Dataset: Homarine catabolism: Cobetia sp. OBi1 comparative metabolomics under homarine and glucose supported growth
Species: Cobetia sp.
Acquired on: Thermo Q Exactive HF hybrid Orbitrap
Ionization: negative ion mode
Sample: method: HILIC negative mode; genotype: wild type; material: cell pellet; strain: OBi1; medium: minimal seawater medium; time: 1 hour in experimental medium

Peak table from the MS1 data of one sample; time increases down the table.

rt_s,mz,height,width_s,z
974,188.057,3.4e4,11,-
974,204.089,3.2e4,23,-
974,137.046,3.1e4,25,-
975,131.035,2.4e5,9,-
975,122.035,2.2e5,22,-
975,61.115,1.6e5,64,-
975,133.051,1.4e5,15,-
975,146.071,9.8e4,7,-
975,144.056,8.9e4,9,-
975,119.024,8.5e4,6,-
975,133.040,6.1e4,5,-
975,276.932,5.8e4,18,-
975,184.062,5.7e4,6,-
975,173.046,5.5e4,10,-
975,200.094,4.5e4,8,-
975,108.039,4.5e4,61,-
975,358.881,3.9e4,38,-
975,203.093,3.5e4,17,-
975,164.082,3.5e4,60,-
975,123.008,3.5e4,28,-
975,225.089,3.3e4,13,-
975,191.093,3.2e4,15,-
975,146.054,3.2e4,32,-
975,154.061,3.1e4,15,-
975,112.003,3.1e4,49,-
976,298.914,5.9e4,124,-
976,135.035,3.0e4,34,-
977,212.019,6.4e4,20,-
977,221.154,3.3e4,15,-
977,227.058,2.8e4,10,-
978,98.966,1.3e5,11,-
978,61.036,5.2e4,20,-
978,201.078,3.8e4,73,-
978,118.932,3.2e4,10,-
979,88.039,6.2e4,90,-
979,93.019,4.5e4,8,-
979,170.027,3.1e4,15,-
981,112.998,2.5e5,114,-
981,74.993,2.1e5,34,-
981,98.966,1.3e5,9,-
981,115.039,9.6e4,6,-
981,143.070,3.2e4,137,-
981,219.175,3.0e4,9,-
981,124.039,2.9e4,12,-
981,102.988,2.7e4,8,-
982,224.915,3.0e4,51,-
983,61.004,4.3e4,13,-
983,300.904,2.8e4,33,-
983,155.045,2.8e4,7,-
984,132.029,3.3e4,22,-
984,222.915,3.2e4,13,-
984,258.081,3.1e4,28,-
984,142.050,2.9e4,20,-
985,320.896,4.1e4,31,-
985,179.057,2.8e4,23,-
988,87.044,2.1e5,4,-
988,111.928,3.1e4,8,-
988,94.994,2.7e4,32,-
989,76.003,9.6e4,7,-
989,134.918,3.7e4,8,-
989,156.056,3.0e4,21,-
989,152.035,2.9e4,69,-
989,92.032,2.7e4,10,-
990,61.009,5.6e4,27,-
990,114.055,3.3e4,9,-
991,212.016,5.2e4,20,-
991,174.946,4.5e4,70,-
991,191.057,2.7e4,6,-
992,98.966,9.6e4,5,-
992,113.023,6.4e4,172,-
992,155.946,4.7e4,18,-
992,91.039,3.7e4,4,-
995,122.035,1.4e5,8,-
995,172.970,2.9e4,10,-
997,74.993,2.1e5,21,-
997,406.902,3.3e4,27,-
997,165.040,2.9e4,9,-
997,176.941,2.7e4,30,-
999,164.082,3.5e4,19,-
1002,98.966,9.6e4,7,-
1003,61.027,5.7e4,12,-
1003,134.046,3.6e4,10,-
1003,75.993,3.4e4,73,-
1005,133.013,3.0e4,42,-
1006,146.045,1.9e5,4,-
1006,98.955,1.4e5,4,-
1006,134.894,1.3e5,5,-
1006,232.924,9.9e4,224,-
1006,158.934,6.0e4,6,-
1006,127.896,3.7e4,18,-
1007,156.996,5.2e4,4,-
1007,195.051,3.6e4,87,-
1008,157.086,3.1e4,26,-
1010,244.906,3.0e4,45,-
1011,225.089,2.9e4,17,-
1011,294.904,2.8e4,22,-
1012,94.003,3.9e4,26,-
1012,169.098,3.1e4,7,-
1013,227.202,3.3e4,21,-
1018,122.035,1.3e5,6,-
1020,61.017,1.5e5,5,-
1020,93.019,1.1e5,4,-
1020,139.975,3.8e4,17,-
1020,258.081,3.4e4,11,-
1021,148.112,9.4e4,34,-
1021,61.027,7.9e4,13,-
1021,198.078,7.4e4,12,-
1021,134.071,6.3e4,25,-
1021,68.024,6.1e4,18,-
1021,188.057,4.8e4,26,-
1021,150.030,4.7e4,46,-
1021,228.089,4.4e4,20,-
1021,227.057,4.3e4,4,-
1021,96.019,3.8e4,8,-
1021,135.035,3.6e4,43,-
1021,174.078,3.5e4,5,-
1022,266.149,3.2e4,22,-
1023,127.014,4.0e4,19,-
1023,107.037,3.6e4,10,-
1023,219.175,3.0e4,17,-
1024,122.035,2.2e5,6,-
1024,96.056,8.2e4,38,-
1024,116.024,8.0e4,18,-
1024,133.040,7.4e4,9,-
1024,119.060,5.6e4,11,-
1024,153.030,3.9e4,37,-
1024,191.093,3.7e4,16,-
1024,155.045,3.3e4,20,-
1024,119.035,3.3e4,9,-
1024,215.082,3.1e4,12,-
1024,211.062,2.8e4,10,-
1025,235.953,6.1e4,106,-
1025,128.009,4.2e4,33,-
1025,212.135,3.5e4,10,-
1026,61.004,4.9e4,26,-
1026,61.009,4.5e4,20,-
1026,160.062,2.8e4,20,-
1027,61.998,1.3e5,37,-
1028,113.023,6.7e4,297,-
1028,63.961,3.8e4,19,-
1028,135.030,3.5e4,28,-
1028,146.097,3.4e4,46,-
1028,132.029,3.3e4,50,-
1028,102.019,3.3e4,20,-
1028,118.950,3.2e4,61,-
1029,66.009,1.2e5,11,-
1029,65.997,9.9e4,25,-
1029,76.003,7.8e4,8,-
1029,104.024,4.4e4,5,-
1029,193.073,4.3e4,29,-
1030,122.035,2.1e5,6,-
1030,149.046,1.1e5,32,-
1030,111.019,1.1e5,41,-
1030,84.019,8.9e4,6,-
1030,339.904,8.8e4,96,-
1030,157.011,8.0e4,64,-
1030,172.062,7.3e4,7,-
1030,125.899,7.1e4,54,-
1030,152.046,7.1e4,19,-
1030,112.039,6.0e4,20,-
1030,94.004,4.8e4,7,-
1030,134.046,3.4e4,14,-
1030,258.081,3.2e4,20,-
1030,165.040,2.9e4,19,-
1031,105.935,1.7e5,122,-
1031,186.078,1.1e5,23,-
1031,173.046,5.1e4,8,-
1031,227.107,4.9e4,59,-
1031,174.067,3.7e4,35,-
1031,179.057,3.6e4,19,-
1031,135.067,3.4e4,28,-
1031,183.067,3.3e4,70,-
1031,137.046,3.0e4,13,-
1031,123.008,3.0e4,17,-
1032,92.049,2.2e5,473,-
1032,212.017,8.2e4,40,-
1032,91.039,3.8e4,10,-
1032,94.037,3.5e4,90,-
1032,78.972,3.4e4,39,-
1032,191.057,3.1e4,18,-
1032,227.202,3.0e4,44,-
1033,61.005,5.2e4,9,-
1033,154.061,3.5e4,19,-
1034,158.943,4.7e4,203,-
1034,99.044,3.1e4,28,-
1035,61.115,1.4e5,22,-
1035,61.998,9.3e4,15,-
1035,61.008,4.5e4,23,-
1036,212.133,6.5e4,13,-
1036,93.020,4.8e4,8,-
1036,102.988,3.6e4,13,-
1036,224.915,3.1e4,15,-
1036,215.082,3.1e4,33,-
1036,94.994,2.8e4,11,-
1038,122.035,1.7e5,8,-
1038,90.009,1.2e5,6,-
1038,142.040,3.9e4,29,-
1038,225.089,3.0e4,6,-
1038,151.050,2.7e4,40,-
1039,61.017,2.0e5,6,-
1039,212.237,4.9e4,4,-
1039,164.082,4.5e4,27,-
1039,158.046,4.3e4,24,-
1039,227.057,2.8e4,14,-
1040,140.993,2.8e4,36,-
1041,143.107,1.3e5,237,-
1043,105.018,8.3e4,83,-
1043,61.036,5.5e4,28,-
1043,172.007,4.4e4,112,-
1043,165.040,3.0e4,13,-
1044,172.970,4.2e4,17,-
1044,126.019,3.0e4,19,-
1044,312.902,2.9e4,21,-
1045,215.068,3.0e4,13,-
1045,134.960,2.8e4,14,-
1047,169.098,3.6e4,7,-
1047,250.948,3.5e4,15,-
1048,155.946,3.7e4,147,-
1048,358.881,3.4e4,74,-
1048,93.019,3.2e4,26,-
1049,212.130,6.3e4,25,-
1049,79.029,2.8e4,8,-
1050,141.030,2.8e4,13,-
1050,146.054,2.7e4,5,-
1051,129.018,2.7e4,19,-
1052,122.035,2.2e5,8,-
1052,193.073,4.1e4,29,-
1052,227.110,3.5e4,5,-
1052,174.067,3.1e4,7,-
1052,203.093,3.1e4,11,-
1052,392.864,3.0e4,22,-
1052,151.062,2.9e4,6,-
1053,107.024,1.5e5,15,-
1053,117.018,8.2e4,6,-
1054,320.896,3.7e4,43,-
1054,124.039,2.9e4,41,-
1056,61.017,9.5e4,6,-
1056,118.926,2.7e4,22,-
1057,238.892,1.6e5,13,-
1057,107.933,8.5e4,65,-
1057,158.925,3.3e4,14,-
1058,98.966,1.1e5,12,-
1058,260.874,4.3e4,14,-
1058,78.972,2.7e4,9,-
1061,127.039,2.7e4,9,-
1062,98.966,9.6e4,12,-
1063,227.107,3.7e4,65,-
1063,172.970,3.4e4,7,-
1064,140.965,1.2e5,103,-
1065,96.976,2.6e5,4,-
1065,116.071,2.7e4,35,-
1068,74.993,2.4e5,54,-
1069,76.987,1.1e5,6,-
1069,90.009,9.9e4,20,-
1069,94.003,3.3e4,17,-
1069,104.024,3.1e4,21,-
1070,122.967,1.2e5,275,-
1071,157.011,7.5e4,91,-
1071,250.948,2.9e4,23,-
1072,68.024,2.9e4,17,-
1073,156.056,3.4e4,21,-
1074,224.915,3.7e4,61,-
1075,61.017,1.3e5,14,-
1075,151.062,3.7e4,6,-
1075,210.078,3.0e4,7,-
1075,126.019,2.7e4,9,-
1076,61.005,3.1e4,16,-
1077,98.966,8.7e4,15,-
1077,78.918,3.3e4,24,-
1078,61.001,2.1e5,12,-
1078,146.045,3.0e4,62,-
1078,134.972,2.9e4,74,-
1079,122.035,1.7e5,11,-
1079,142.040,2.8e4,15,-
1079,203.093,2.8e4,24,-
1080,74.993,2.3e5,16,-
1080,224.930,3.7e4,77,-
1080,225.089,2.7e4,39,-
1081,138.940,3.7e4,154,-
1081,134.046,2.8e4,25,-
1083,125.899,7.4e4,45,-
1085,184.937,8.1e4,97,-
1085,219.175,3.8e4,49,-
1087,61.009,4.0e4,19,-
1087,300.904,3.5e4,112,-
1087,185.010,3.0e4,45,-
1090,122.035,2.2e5,5,-
1090,61.017,9.2e4,17,-
1090,139.937,5.4e4,115,-
1090,61.027,4.7e4,26,-
1090,111.936,3.3e4,6,-
1090,221.154,3.0e4,50,-
1091,61.001,2.4e5,10,-
1091,214.080,1.8e5,35,-
1091,145.097,9.8e4,26,-
1091,164.082,5.6e4,11,-
1091,191.093,4.3e4,22,-
1091,228.089,4.1e4,47,-
1091,107.037,3.9e4,15,-
1091,200.094,3.6e4,9,-
1091,132.029,3.1e4,15,-
1091,147.030,3.1e4,32,-
1091,154.061,2.9e4,39,-
1091,171.019,2.7e4,9,-
1092,212.133,5.7e4,23,-
1093,159.030,3.0e4,73,-
1094,227.057,3.5e4,16,-
1094,132.983,3.1e4,42,-
1095,135.067,3.9e4,46,-
1095,312.902,3.4e4,9,-
1095,125.071,2.8e4,11,-
1096,68.024,5.5e4,24,-
1096,61.004,4.0e4,51,-
1097,109.941,6.6e4,122,-
1097,61.005,4.0e4,22,-
1097,129.018,3.2e4,82,-
1098,76.987,1.1e5,18,-
1098,93.019,4.2e4,29,-
1098,186.933,3.9e4,55,-
1098,118.008,3.0e4,18,-
1098,142.962,2.8e4,9,-
1099,200.094,3.6e4,12,-
1099,128.009,3.6e4,23,-
1100,61.009,5.8e4,28,-
1101,112.998,2.2e5,79,-
1101,66.008,1.2e5,19,-
1101,212.131,5.4e4,21,-
1101,118.950,3.3e4,16,-
1102,122.035,2.1e5,12,-
1102,61.115,1.5e5,12,-
1102,98.966,1.0e5,33,-
1102,173.046,6.5e4,12,-
1102,216.089,4.6e4,53,-
1102,165.040,4.0e4,39,-
1102,160.062,3.7e4,59,-
1102,178.061,3.3e4,43,-
1102,126.030,2.9e4,32,-
1102,93.045,2.9e4,25,-
1102,151.062,2.6e4,33,-
1103,227.111,3.9e4,123,-
1103,61.004,2.8e4,5,-
1104,190.073,6.1e4,23,-
1104,136.948,3.6e4,60,-
1104,188.057,3.4e4,65,-
1104,115.050,3.1e4,8,-
1104,154.061,2.7e4,10,-
1105,210.078,3.1e4,26,-
1108,161.082,4.7e4,44,-
1108,61.009,4.4e4,17,-
1108,392.864,4.0e4,43,-
1108,158.046,3.7e4,68,-
1108,141.066,2.9e4,82,-
1108,225.089,2.8e4,10,-
1108,142.040,2.7e4,22,-
1110,91.039,3.5e4,34,-
1110,182.955,3.3e4,41,-
1112,157.086,2.8e4,11,-
1112,172.976,2.7e4,49,-
1113,290.902,3.3e4,46,-
1115,94.037,2.6e4,23,-
1116,61.017,8.4e4,8,-
1117,129.091,8.8e4,326,-
1117,320.896,2.7e4,39,-
1120,61.005,2.9e4,11,-
1121,107.024,1.5e5,13,-
1121,140.993,3.1e4,115,-
1122,61.998,9.2e4,7,-
1122,80.916,4.0e4,78,-
1122,162.078,2.7e4,15,-
1123,139.975,3.2e4,112,-
1123,132.029,3.0e4,17,-
1124,74.993,2.3e5,40,-
1124,61.009,4.1e4,51,-
1125,141.030,3.3e4,41,-
1125,392.864,3.2e4,18,-
1125,225.089,3.1e4,26,-
1126,98.966,8.9e4,14,-
1126,212.132,5.0e4,50,-
1126,93.019,3.3e4,23,-
1128,122.035,2.4e5,29,-
1128,131.035,2.3e5,21,-
1128,78.972,3.5e4,42,-
1128,78.918,3.2e4,82,-
1128,149.054,2.8e4,13,-
1129,160.062,4.6e4,17,-
1129,205.073,3.2e4,15,-
1129,195.051,3.0e4,21,-
1130,146.097,3.4e4,12,-
1132,311.059,3.7e4,25,-
1135,122.035,2.0e5,11,-
1136,61.998,8.3e4,9,-
1136,195.086,4.7e4,25,-
1136,228.089,3.7e4,17,-
1138,138.093,1.1e5,28,-
1138,258.081,2.9e4,11,-
1139,187.070,4.0e4,26,-
1141,145.013,3.7e4,123,-
1142,245.087,5.9e4,27,-
1142,131.082,5.2e4,20,-
1143,171.019,4.0e4,30,-
